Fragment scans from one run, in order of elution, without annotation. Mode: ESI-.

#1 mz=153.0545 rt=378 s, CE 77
#1 46.9961: 15%
#2 47.9995: 100%

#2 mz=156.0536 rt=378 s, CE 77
#1 47.9996: 7%
#2 49.9953: 100%

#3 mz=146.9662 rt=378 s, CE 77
#1 61.9885: 100%

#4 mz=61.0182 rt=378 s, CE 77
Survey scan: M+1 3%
#1 61.0182: 100%

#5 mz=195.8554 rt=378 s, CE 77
#1 61.9885: 100%

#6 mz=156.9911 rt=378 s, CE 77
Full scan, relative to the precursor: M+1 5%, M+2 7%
#1 44.9679: 6%
#2 59.0140: 100%
#3 67.6058: 6%
#4 71.1996: 6%
#5 88.1853: 6%
#6 95.1973: 6%
#7 153.7749: 6%

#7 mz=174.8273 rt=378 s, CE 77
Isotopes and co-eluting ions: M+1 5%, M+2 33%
#1 50.4528: 5%
#2 54.7140: 6%
#3 88.3456: 4%
#4 174.8288: 100%

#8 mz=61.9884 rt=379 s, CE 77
#1 45.9935: 7%
#2 61.9885: 100%

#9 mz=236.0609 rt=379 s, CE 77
#1 56.9301: 8%
#2 59.0139: 100%
#3 118.1004: 7%
#4 154.0577: 42%

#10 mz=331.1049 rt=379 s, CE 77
#1 73.5969: 19%
#2 78.2983: 19%
#3 119.8386: 18%
#4 154.0579: 100%

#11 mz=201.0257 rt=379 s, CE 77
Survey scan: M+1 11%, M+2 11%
#1 59.0139: 100%
#2 157.0358: 6%
#3 201.0258: 4%

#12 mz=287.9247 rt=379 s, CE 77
#1 105.0512: 11%
#2 117.0897: 10%
#3 118.9997: 9%
#4 152.0425: 11%
#5 154.0582: 35%
#6 251.9482: 100%
#7 287.9252: 18%

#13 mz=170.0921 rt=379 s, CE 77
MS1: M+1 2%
#1 71.0585: 10%
#2 72.0094: 49%
#3 109.0761: 20%
#4 153.0655: 100%
#5 170.0917: 65%

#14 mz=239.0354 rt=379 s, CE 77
#1 61.9884: 100%
#2 95.3753: 7%
#3 125.5092: 5%
#4 180.2187: 5%

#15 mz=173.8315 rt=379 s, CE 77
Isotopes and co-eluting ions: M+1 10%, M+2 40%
#1 44.4155: 31%
#2 62.4751: 28%
#3 62.6558: 34%
#4 166.0475: 29%
#5 173.8315: 100%

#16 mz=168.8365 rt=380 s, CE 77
#1 46.1306: 2%
#2 53.0674: 2%
#3 61.6402: 2%
#4 110.5230: 2%
#5 140.6280: 2%
#6 168.8366: 100%

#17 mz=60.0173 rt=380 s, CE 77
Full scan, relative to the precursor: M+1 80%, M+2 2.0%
#1 60.0173: 100%

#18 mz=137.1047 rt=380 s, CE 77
#1 93.0348: 2%
#2 137.1047: 100%

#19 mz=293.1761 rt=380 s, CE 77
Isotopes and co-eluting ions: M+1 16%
#1 58.9648: 5%
#2 71.0141: 6%
#3 104.0232: 5%
#4 192.1158: 6%
#5 193.1600: 8%
#6 220.1475: 48%
#7 221.1548: 100%
#8 236.1056: 56%

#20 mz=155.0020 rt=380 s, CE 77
#1 48.9989: 100%
#2 49.9953: 46%
#3 58.0635: 29%
#4 131.2368: 34%

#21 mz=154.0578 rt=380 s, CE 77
#1 47.9995: 100%
#2 154.0580: 6%

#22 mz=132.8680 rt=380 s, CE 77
#1 43.5060: 2%
#2 45.5500: 2%
#3 68.2454: 2%
#4 85.6424: 2%
#5 132.8681: 100%

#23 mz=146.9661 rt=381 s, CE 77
#1 61.9885: 100%

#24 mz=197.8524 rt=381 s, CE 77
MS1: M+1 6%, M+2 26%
#1 45.9936: 4%
#2 61.9885: 100%

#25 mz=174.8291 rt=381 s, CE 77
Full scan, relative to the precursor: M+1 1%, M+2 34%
#1 61.7769: 3%
#2 85.6555: 3%
#3 90.4855: 3%
#4 174.8287: 100%

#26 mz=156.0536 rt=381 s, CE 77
#1 44.0617: 5%
#2 47.9997: 8%
#3 49.9954: 100%
#4 131.1381: 5%

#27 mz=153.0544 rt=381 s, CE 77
#1 42.5224: 4%
#2 43.8395: 5%
#3 46.9961: 15%
#4 47.9996: 100%
#5 49.6456: 6%
#6 61.6053: 5%
#7 81.2046: 5%
#8 88.3992: 5%
#9 89.6164: 5%
#10 122.7994: 4%
#11 149.6507: 4%

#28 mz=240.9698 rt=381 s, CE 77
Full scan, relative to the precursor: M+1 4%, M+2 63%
#1 59.0139: 100%
#2 70.0086: 9%
#3 192.7913: 10%

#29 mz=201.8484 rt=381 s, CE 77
#1 59.0139: 78%
#2 60.0174: 11%
#3 61.9885: 100%
#4 156.8535: 6%
#5 198.0281: 6%

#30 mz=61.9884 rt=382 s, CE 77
#1 45.9935: 6%
#2 61.9885: 100%

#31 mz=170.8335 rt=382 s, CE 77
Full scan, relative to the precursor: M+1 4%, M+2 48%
#1 40.9056: 1%
#2 53.8972: 1%
#3 170.8336: 100%

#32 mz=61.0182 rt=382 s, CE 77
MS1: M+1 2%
#1 61.0182: 100%

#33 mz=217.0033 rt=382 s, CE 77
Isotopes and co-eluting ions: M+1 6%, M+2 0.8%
#1 59.0139: 100%
#2 174.9929: 25%
#3 217.0033: 7%

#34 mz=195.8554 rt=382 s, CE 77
#1 45.9936: 5%
#2 61.9885: 100%

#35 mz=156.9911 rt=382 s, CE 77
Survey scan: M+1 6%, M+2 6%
#1 45.2607: 5%
#2 51.2293: 5%
#3 59.0140: 100%
#4 68.8975: 5%
#5 73.8333: 5%
#6 83.2083: 6%

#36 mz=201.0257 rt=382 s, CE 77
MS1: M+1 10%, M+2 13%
#1 59.0139: 100%
#2 61.9886: 4%
#3 157.0358: 6%
#4 201.0269: 5%

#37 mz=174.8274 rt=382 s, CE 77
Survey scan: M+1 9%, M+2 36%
#1 44.0915: 3%
#2 44.6371: 3%
#3 47.3218: 3%
#4 49.5945: 3%
#5 90.1118: 3%
#6 172.9017: 3%
#7 174.8288: 100%

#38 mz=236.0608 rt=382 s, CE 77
#1 59.0139: 100%
#2 64.0676: 9%
#3 72.9835: 7%
#4 116.1473: 7%
#5 154.0582: 39%

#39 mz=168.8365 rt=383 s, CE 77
#1 50.0962: 1%
#2 168.8365: 100%

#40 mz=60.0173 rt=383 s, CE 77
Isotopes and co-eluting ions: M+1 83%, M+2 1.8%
#1 60.0173: 100%

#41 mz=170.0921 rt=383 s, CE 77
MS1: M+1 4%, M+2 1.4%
#1 72.0093: 30%
#2 109.0755: 22%
#3 113.0015: 12%
#4 153.0656: 100%
#5 170.0918: 56%

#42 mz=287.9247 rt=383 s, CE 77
#1 59.0139: 31%
#2 251.9492: 100%
#3 263.0786: 24%
#4 287.9259: 31%

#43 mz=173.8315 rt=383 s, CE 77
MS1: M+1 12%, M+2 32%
#1 47.7786: 28%
#2 48.2777: 28%
#3 67.2827: 30%
#4 95.5386: 28%
#5 149.0986: 26%
#6 173.8313: 100%

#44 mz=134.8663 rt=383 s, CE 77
#1 99.9264: 4%
#2 134.8656: 100%

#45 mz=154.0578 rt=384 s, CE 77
#1 47.9995: 100%
#2 154.0581: 4%

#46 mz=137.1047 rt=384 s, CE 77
#1 53.9282: 2%
#2 94.9808: 2%
#3 137.1048: 100%

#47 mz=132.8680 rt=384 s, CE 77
#1 84.8105: 2%
#2 89.3944: 2%
#3 95.3497: 2%
#4 109.5839: 2%
#5 132.8681: 100%

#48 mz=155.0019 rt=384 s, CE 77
#1 46.2752: 53%
#2 48.9990: 100%
#3 72.4363: 59%
#4 100.0647: 52%
#5 130.8423: 53%

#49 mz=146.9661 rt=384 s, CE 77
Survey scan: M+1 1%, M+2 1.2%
#1 45.9936: 4%
#2 61.9885: 100%

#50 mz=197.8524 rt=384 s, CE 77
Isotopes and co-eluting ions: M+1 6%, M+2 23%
#1 45.9936: 4%
#2 61.9885: 100%

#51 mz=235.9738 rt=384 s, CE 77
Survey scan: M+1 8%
#1 50.8765: 7%
#2 59.0140: 100%
#3 65.6828: 8%
#4 154.0578: 28%
#5 183.3014: 8%

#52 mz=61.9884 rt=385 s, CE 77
#1 45.9935: 6%
#2 61.9885: 100%

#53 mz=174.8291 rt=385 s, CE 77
#1 46.2897: 3%
#2 46.3024: 3%
#3 62.6433: 3%
#4 63.0054: 3%
#5 122.7537: 3%
#6 174.8288: 100%

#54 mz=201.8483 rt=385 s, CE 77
#1 59.0139: 67%
#2 60.0174: 13%
#3 61.9884: 100%
#4 86.1153: 5%
#5 149.1707: 5%

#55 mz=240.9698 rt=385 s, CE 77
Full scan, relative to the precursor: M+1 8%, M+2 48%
#1 59.0140: 100%
#2 122.9581: 9%
#3 135.9152: 9%
#4 179.7792: 9%

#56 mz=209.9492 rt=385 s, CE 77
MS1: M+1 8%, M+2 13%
#1 56.9843: 7%
#2 61.9884: 100%
#3 95.0018: 7%
#4 107.8569: 7%
#5 180.0149: 7%
#6 209.9498: 15%

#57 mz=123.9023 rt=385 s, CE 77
#1 65.1376: 7%
#2 123.9024: 100%

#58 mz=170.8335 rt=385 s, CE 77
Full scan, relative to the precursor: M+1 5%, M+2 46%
#1 62.9261: 1%
#2 170.8336: 100%

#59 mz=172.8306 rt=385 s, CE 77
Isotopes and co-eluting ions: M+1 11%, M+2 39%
#1 40.2330: 2%
#2 69.2008: 1%
#3 93.6812: 2%
#4 154.9477: 4%
#5 172.8311: 100%

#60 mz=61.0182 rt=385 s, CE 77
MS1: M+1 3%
#1 61.0182: 100%

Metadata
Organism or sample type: Escherichia coli
Instrument: Thermo Orbitrap Exploris 240
Sample: dose: 4x MIC; material: bacterial cell pellet; time: 0 h; strain: clinical isolate
Data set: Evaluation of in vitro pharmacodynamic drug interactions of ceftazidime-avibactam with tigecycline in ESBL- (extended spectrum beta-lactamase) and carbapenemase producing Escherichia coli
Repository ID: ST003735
